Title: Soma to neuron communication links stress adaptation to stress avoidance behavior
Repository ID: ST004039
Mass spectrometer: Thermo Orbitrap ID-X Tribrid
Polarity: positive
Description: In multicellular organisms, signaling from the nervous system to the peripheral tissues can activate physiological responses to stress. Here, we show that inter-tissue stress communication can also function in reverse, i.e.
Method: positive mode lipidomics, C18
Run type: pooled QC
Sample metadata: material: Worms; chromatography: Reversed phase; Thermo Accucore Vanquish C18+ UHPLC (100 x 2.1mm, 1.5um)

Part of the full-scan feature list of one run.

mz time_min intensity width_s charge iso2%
411.199 4.88 1.6e5 14 - -
419.189 4.88 1.6e5 11 - -
387.199 4.88 1.5e5 29 - -
431.189 4.88 1.5e5 9 - -
325.162 4.88 1.5e5 21 - -
369.152 4.88 1.5e5 12 - -
377.228 4.88 1.5e5 14 - -
366.248 4.88 1.5e5 140 - -
1171.747 4.88 1.4e5 15 2 -
521.291 4.91 9.7e5 8 1 66
432.332 4.91 4.0e5 41 1 -
394.243 4.91 2.3e5 157 - -
327.141 4.91 2.2e5 24 - -
381.188 4.91 2.1e5 15 - -
417.290 4.91 1.5e5 9 - -
482.296 4.91 1.5e5 138 - -
379.318 4.93 1.5e6 8 1 -
357.336 4.93 8.8e5 8 1 -
279.305 4.93 8.8e5 6 - -
402.394 4.93 7.6e5 9 1 -
297.315 4.93 4.6e5 6 - -
339.326 4.93 4.6e5 6 - -
552.402 4.93 3.4e5 6 - -
455.334 4.93 3.0e5 8 - -
311.146 4.93 2.0e5 55 - -
769.595 4.93 1.9e5 6 - -
781.835 4.93 1.8e5 18 3 -
295.299 4.96 8.9e5 8 1 -
862.559 4.96 8.0e5 26 1 -
801.547 4.96 4.7e5 38 - -
400.378 4.96 3.2e5 6 - -
355.321 4.96 2.9e5 6 - -
766.501 4.96 1.5e5 15 - -
1087.174 4.96 1.5e5 9 2 -
360.232 4.98 5.4e5 6 1 -
844.548 4.98 5.0e5 40 - -
377.302 4.98 1.5e5 6 - -
284.295 5.01 7.7e5 8 - -
480.345 5.03 5.6e5 8 1 -
412.415 5.03 4.0e5 8 - -
